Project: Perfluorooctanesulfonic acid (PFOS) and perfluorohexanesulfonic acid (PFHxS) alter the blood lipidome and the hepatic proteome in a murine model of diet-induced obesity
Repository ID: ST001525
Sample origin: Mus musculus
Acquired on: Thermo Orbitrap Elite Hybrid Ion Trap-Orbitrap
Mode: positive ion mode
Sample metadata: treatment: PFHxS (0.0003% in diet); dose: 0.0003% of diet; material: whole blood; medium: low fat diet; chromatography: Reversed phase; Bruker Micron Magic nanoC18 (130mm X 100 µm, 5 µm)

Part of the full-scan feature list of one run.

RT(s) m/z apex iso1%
2853 651.144 1.1e6 53
2853 1112.288 9.8e5 97
2853 932.222 9.7e5 43
2853 1111.287 8.8e5 -
2853 684.202 8.0e5 50
2853 998.287 7.1e5 85
2853 874.202 6.8e5 80
2853 947.219 4.1e5 87
2853 1185.305 3.7e5 118
2853 1007.239 2.4e5 -
2853 689.157 1.9e5 61
2853 818.211 1.8e5 -
2853 950.218 1.6e5 -
2853 1152.279 1.5e5 88
2853 1077.260 1.5e5 91
2853 596.137 1.4e5 -
2853 612.163 1.4e5 48
2853 855.205 1.4e5 75
2853 799.181 1.3e5 -
2853 579.105 1.3e5 46
2853 761.587 1.1e5 -
2853 1054.294 1.1e5 91
2853 1072.305 1.0e5 88
2853 1021.237 9.6e4 81
2853 1146.323 9.1e4 106
2853 850.250 8.9e4 -
2853 906.257 7.6e4 83
2853 1117.282 7.1e4 -
2853 786.599 6.9e4 -
2853 1060.250 6.5e4 63
2853 1259.324 6.3e4 123
2853 1059.250 6.0e4 -
2853 982.255 5.9e4 82
2853 935.218 5.3e4 32
2853 557.151 5.2e4 40
2853 1155.278 5.1e4 -
2853 1225.298 4.9e4 113
2853 1096.256 4.6e4 -
2853 987.210 4.4e4 96
2853 598.134 4.4e4 -
2853 767.134 4.0e4 51
2853 448.099 3.5e4 -
2853 1150.321 3.5e4 33
2853 1220.343 3.3e4 121
2853 801.160 2.9e4 -
2853 945.198 2.9e4 -
2853 911.214 2.7e4 86
2853 669.154 2.6e4 -
2853 949.197 2.5e4 61
2853 760.200 2.5e4 69
2853 913.192 2.4e4 79
2853 697.058 2.3e4 -
2853 787.109 2.1e4 72
2853 789.618 2.1e4 -
2861 551.328 3.9e4 -
2873 851.251 5.4e4 71
2873 908.257 3.7e4 -
2873 858.205 2.5e4 -
2886 663.453 1.3e6 43
2886 1003.242 1.0e6 95
2886 764.573 7.2e5 46
2886 815.213 6.7e5 71
2886 595.137 3.4e5 -
2886 725.163 2.6e5 -
2886 760.584 2.4e5 -
2886 1116.283 1.4e5 -
2886 1151.279 1.3e5 -
2886 685.434 1.2e5 41
2886 1154.278 9.0e4 -
2886 1008.238 8.5e4 -
2886 800.182 8.5e4 -
2886 597.134 8.3e4 -
2886 819.209 7.6e4 -
2886 1149.322 5.1e4 -
2886 653.123 5.0e4 -
2886 543.136 4.6e4 36
2886 728.161 4.6e4 37
2886 620.116 4.1e4 -
2886 729.140 3.5e4 -
2886 837.194 3.5e4 73
2886 787.603 2.9e4 -
2886 762.590 2.8e4 -
2886 639.628 2.8e4 39
2886 765.155 2.5e4 51
2886 802.180 2.2e4 -
2886 946.198 2.1e4 -
2890 607.390 1.4e5 38
2898 857.185 2.3e5 69
2898 949.218 2.3e5 -
2898 447.100 1.4e5 -
2898 521.118 1.3e5 38
2898 766.580 9.0e4 18
2898 727.142 7.6e4 64
2898 970.243 5.6e4 28
2898 1097.256 2.6e4 -
2902 931.223 1.9e6 -
2902 873.201 6.4e5 -
2902 615.139 5.3e5 45
2902 876.199 2.1e5 44
2902 726.163 1.5e5 69
2902 934.219 1.4e5 -
2902 801.180 5.9e4 -
2902 951.217 5.9e4 46
2902 820.207 3.1e4 -
2902 852.230 3.1e4 86
2902 1009.236 3.0e4 -
2902 1118.281 2.5e4 -
2902 601.177 2.4e4 51
2902 449.096 2.4e4 -
2902 1156.277 2.2e4 -
2922 367.336 6.4e4 24
2926 505.089 1.2e5 34
2934 358.066 7.9e5 -
2938 357.068 5.1e6 -
2942 367.992 2.6e5 22
2942 359.063 2.0e5 11
2942 433.088 8.2e4 -
2942 373.104 7.5e4 -
2946 503.108 2.6e7 50
2946 399.005 8.0e4 21
2946 359.070 4.0e4 -
2946 650.178 3.7e4 55
2946 495.266 3.1e4 -
2950 889.232 8.7e6 88
2950 741.195 6.2e6 71
2950 415.037 5.0e6 33
2950 725.163 1.2e6 59
2950 776.231 9.6e5 -
2950 651.144 8.8e5 48
2950 873.201 7.3e5 76
2950 595.137 6.1e5 42
2950 507.100 4.5e5 -
2950 373.080 1.9e5 18
2950 476.003 8.1e4 -
2950 780.227 7.3e4 -
2950 951.217 5.0e4 -
2950 375.095 4.0e4 -
2953 355.070 2.6e7 36
2953 373.098 9.0e5 -
2953 400.985 7.8e5 24
2953 369.122 1.4e5 19
2953 374.097 1.0e5 18
2953 402.964 9.7e4 -
2953 419.031 5.3e4 25
2957 617.118 3.7e5 41
2957 612.164 1.8e5 45
2957 489.091 3.7e4 -
2970 557.151 5.6e4 35
2978 475.003 2.6e5 -
2978 417.039 6.2e4 -
2978 403.981 2.6e4 -
2982 429.089 3.4e7 44
2982 433.082 4.8e5 14
2982 360.027 4.6e5 -
2982 477.000 6.7e4 -
2982 413.057 4.8e4 39
2982 493.049 2.8e4 -
2982 697.058 2.7e4 -
2982 369.352 2.3e4 -
2982 383.044 2.2e4 -
2993 427.924 2.2e4 -
2998 445.120 1.8e7 45
2998 359.028 2.4e6 -
2998 361.025 3.4e5 -
2998 418.996 2.9e5 27
2998 449.113 2.4e5 17
2998 362.024 5.1e4 -
2998 374.102 2.9e4 -
3001 610.184 1.1e7 59
3001 577.126 7.9e6 55
3001 593.158 6.9e6 56
3001 963.250 4.3e6 91
3001 519.139 3.0e6 33
3001 615.139 2.9e6 44
3001 929.224 2.7e6 84
3001 815.213 2.2e6 76
3001 1112.288 1.8e6 95
3001 1037.269 1.8e6 96
3001 489.056 1.7e6 31
3001 1111.287 1.6e6 -
3001 1003.242 1.4e6 86
3001 1185.306 6.0e5 107
3001 531.407 5.2e5 26
3001 563.074 4.4e5 38
3001 1151.279 4.1e5 106
3001 521.118 3.2e5 35
3001 799.181 2.9e5 74
3001 505.089 2.8e5 35
3001 998.287 2.8e5 -
3001 855.205 2.7e5 73
3001 1077.260 2.5e5 88
3001 947.218 2.5e5 92
3001 565.566 2.4e5 36
3001 667.175 2.4e5 49
3001 447.100 2.3e5 21
3001 1000.285 2.1e5 -
3001 637.092 2.1e5 48
3001 579.106 2.0e5 48
3001 837.194 1.8e5 75
3001 595.137 1.8e5 51
